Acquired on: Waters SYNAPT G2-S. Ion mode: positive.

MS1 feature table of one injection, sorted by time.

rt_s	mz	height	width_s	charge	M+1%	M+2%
111	186.021	1.1e3	37	-	-	-
116	330.136	2.0e3	46	-	-	-
116	293.113	2.0e3	41	-	-	-
116	222.113	1.8e3	29	-	-	-
116	145.065	1.7e3	63	-	-	-
116	253.069	1.7e3	42	-	-	-
116	440.153	1.0e3	24	-	-	-
119	245.080	2.3e3	46	-	-	-
119	218.082	2.3e3	34	-	-	-
119	299.109	2.1e3	21	-	-	-
119	128.071	2.0e3	16	-	-	-
119	236.129	1.8e3	41	-	-	-
119	286.073	1.7e3	50	-	-	-
119	224.128	1.7e3	37	-	-	-
119	453.100	1.7e3	20	-	-	-
119	122.027	1.7e3	53	-	-	-
119	250.071	1.6e3	21	-	-	-
119	162.023	1.6e3	24	-	-	-
119	224.091	1.5e3	37	-	-	-
119	297.094	1.5e3	21	-	-	-
119	164.038	1.3e3	33	-	-	-
119	265.070	1.1e3	46	-	-	-
123	339.068	2.0e3	34	-	-	-
123	199.095	1.8e3	33	-	-	-
123	206.082	1.7e3	37	-	-	-
123	121.065	1.5e3	64	-	-	-
123	267.083	1.4e3	33	-	-	-
123	133.065	1.4e3	66	-	-	-
128	119.086	2.1e3	66	-	-	-
128	211.095	1.6e3	50	-	-	-
131	247.096	2.0e3	32	-	-	-
131	161.097	1.4e3	20	-	-	-
131	443.152	1.2e3	54	-	-	-
131	147.117	1.1e3	49	-	-	-
131	175.112	1.1e3	81	-	-	-
131	128.063	1.0e3	24	-	-	-
131	369.117	1.0e3	37	-	-	-
131	180.102	9.8e2	37	-	-	-
136	277.154	2.1e3	37	-	-	-
136	161.060	1.8e3	29	-	-	-
136	265.142	1.7e3	29	-	-	-
145	165.092	2.2e3	61	-	-	-
145	219.100	2.1e3	34	-	-	-
145	182.058	1.8e3	29	-	-	-
145	343.134	1.8e3	29	-	-	-
145	191.143	1.8e3	20	-	-	-
145	253.105	1.7e3	37	-	-	-
145	173.133	1.5e3	29	-	-	-
145	137.097	1.4e3	53	-	-	-
145	328.118	1.3e3	24	-	-	-
145	305.101	1.1e3	57	-	-	-
148	249.146	1.9e3	15	-	-	-
148	311.182	1.6e3	29	-	-	-
148	353.157	1.3e3	32	-	-	-
148	318.227	1.1e3	20	-	-	-
152	373.148	2.2e3	54	-	-	-
152	479.151	1.9e3	12	-	-	-
152	151.112	1.2e3	45	-	-	-
152	291.120	1.1e3	20	-	-	-
152	283.152	1.1e3	15	-	-	-
152	217.123	7.4e2	61	-	-	-
152	288.122	6.5e2	20	-	-	-
157	263.089	2.3e3	37	-	-	-
157	131.086	2.2e3	70	-	-	-
157	105.071	2.2e3	53	-	-	-
157	242.080	2.1e3	29	-	-	-
157	253.142	2.0e3	29	-	-	-
157	231.102	1.9e3	17	-	-	-
157	279.083	1.4e3	46	-	-	-
157	453.172	1.3e3	40	-	-	-
157	429.173	1.2e3	82	-	-	-
157	433.111	1.0e3	25	-	-	-
160	445.168	2.2e3	24	-	-	-
160	303.087	1.9e3	37	-	-	-
160	161.133	9.6e2	44	-	-	-
160	177.091	6.6e2	61	-	-	-
165	201.956	2.2e3	46	-	-	-
165	159.117	1.4e3	25	-	-	-
165	337.163	1.0e3	61	-	-	-
165	173.097	1.0e3	69	-	-	-
168	268.116	1.9e3	36	-	-	-
168	297.130	1.6e3	66	-	-	-
168	280.116	9.4e2	49	-	-	-
173	194.003	1.8e3	17	-	-	-
177	233.116	1.7e3	17	-	-	-
177	235.096	1.5e3	40	-	-	-
177	175.149	1.2e3	33	-	-	-
177	194.118	1.2e3	77	-	-	-
177	289.106	1.1e3	28	-	-	-
177	191.143	5.2e2	25	-	-	-
180	414.061	8.8e2	29	-	-	-
180	179.107	5.3e2	65	-	-	-
180	428.161	5.2e2	45	-	-	-
185	203.071	1.9e3	20	-	-	-
185	286.109	1.8e3	13	-	-	-
185	467.153	1.5e3	25	-	-	-
185	325.162	1.5e3	61	-	-	-
185	431.134	1.1e3	13	-	-	-
185	339.140	6.4e2	28	-	-	-
185	143.086	6.0e2	28	-	-	-
185	306.135	5.5e2	28	-	-	-
185	224.029	4.7e2	45	-	-	-
189	265.143	1.8e3	17	-	-	-
189	295.188	1.5e3	28	-	-	-
189	313.108	8.7e2	37	-	-	-
189	249.147	5.9e2	37	-	-	-
193	247.094	2.2e3	28	-	-	-
193	151.039	2.2e3	12	-	-	-
193	465.171	2.1e3	28	-	-	-
193	219.138	1.7e3	17	-	-	-
193	275.127	1.2e3	20	-	-	-
193	205.122	9.4e2	21	-	-	-
193	136.049	5.6e2	28	-	-	-
193	159.082	4.5e2	20	-	-	-
193	288.101	4.5e2	28	-	-	-
197	253.105	1.3e3	32	-	-	-
197	195.089	3.0e2	65	-	-	-
202	305.186	2.2e3	12	-	-	-
202	295.096	1.2e3	25	-	-	-
202	293.173	9.1e2	41	-	-	-
202	431.188	6.7e2	25	-	-	-
205	287.147	2.3e3	40	-	-	-
205	423.126	1.8e3	53	-	-	-
205	285.186	8.8e2	28	-	-	-
205	354.134	5.8e2	24	-	-	-
205	473.174	3.7e2	65	-	-	-
209	239.126	1.4e3	20	-	-	-
209	222.960	4.1e2	48	-	-	-
209	138.990	3.9e2	53	-	-	-
213	191.107	1.8e3	20	-	-	-
213	401.110	1.1e3	41	-	-	-
213	309.169	1.1e3	17	-	-	-
213	279.123	9.6e2	25	-	-	-
213	307.152	8.6e2	25	-	-	-
213	193.088	6.1e2	40	-	-	-
213	277.143	5.2e2	52	-	-	-
213	271.096	4.2e2	52	-	-	-
217	231.137	1.8e3	45	-	-	-
217	259.097	9.8e2	40	-	-	-
222	497.126	2.3e3	25	-	-	-
222	165.055	2.3e3	25	-	-	-
222	173.079	1.1e3	20	-	-	-
222	221.117	1.1e3	21	-	-	-
222	401.141	9.2e2	25	-	-	-
222	477.137	7.5e2	32	-	-	-
222	335.147	3.0e2	35	-	-	-
225	229.082	2.2e3	20	-	-	-
225	240.122	2.1e3	36	-	-	-
225	183.101	2.0e3	17	-	-	-
225	167.107	1.8e3	28	-	-	-
225	324.066	1.4e3	13	-	-	-
225	152.987	5.3e2	36	-	-	-
225	261.129	3.6e2	32	-	-	-
225	287.918	3.2e2	40	-	-	-
230	443.153	1.9e3	32	-	-	-
230	421.108	1.8e3	12	-	-	-
230	263.090	1.5e3	20	-	-	-
230	271.152	1.4e3	36	-	-	-
230	215.108	5.3e2	28	-	-	-
230	301.071	5.0e2	28	-	-	-
233	193.918	2.9e2	44	-	-	-
237	191.941	1.4e3	77	-	-	-
237	136.932	1.2e3	57	-	-	-
237	209.927	7.0e2	23	-	-	-
237	101.940	3.4e2	20	-	-	-
237	184.885	3.2e2	73	-	-	-
237	563.245	3.2e2	20	-	-	-
242	471.183	2.1e3	20	-	-	-
242	399.162	2.0e3	16	-	-	-
242	147.044	6.7e2	32	-	-	-
242	459.126	4.3e2	28	-	-	-
245	333.130	1.9e3	32	-	-	-
245	454.208	1.6e3	21	-	-	-
245	126.972	1.4e3	97	-	-	-
245	187.127	5.6e2	90	-	-	-
250	221.117	1.9e3	21	-	-	-
250	283.102	1.9e3	24	-	-	-
250	287.202	1.9e3	24	-	-	-
250	523.252	9.7e2	23	-	-	-
250	193.132	8.6e2	12	-	-	-
250	171.101	7.2e2	20	-	-	-
250	124.992	4.0e2	32	-	-	-
250	279.157	3.6e2	24	-	-	-
253	413.142	2.0e3	17	-	-	-
253	476.189	1.8e3	28	-	-	-
258	235.096	2.2e3	25	-	-	-
258	157.102	2.1e3	20	-	-	-
258	159.030	2.1e3	41	-	-	-
258	128.062	1.9e3	25	-	-	-
258	131.086	1.8e3	20	-	-	-
258	109.102	1.8e3	24	-	-	-
258	202.067	1.8e3	12	-	-	-
258	183.117	1.8e3	25	-	-	-
258	159.081	1.6e3	40	-	-	-
258	173.096	1.6e3	28	-	-	-
258	189.128	1.5e3	33	-	-	-
258	161.096	1.5e3	20	-	-	-
258	217.122	1.4e3	28	-	-	-
258	207.138	1.3e3	24	-	-	-
258	175.112	1.3e3	15	-	-	-
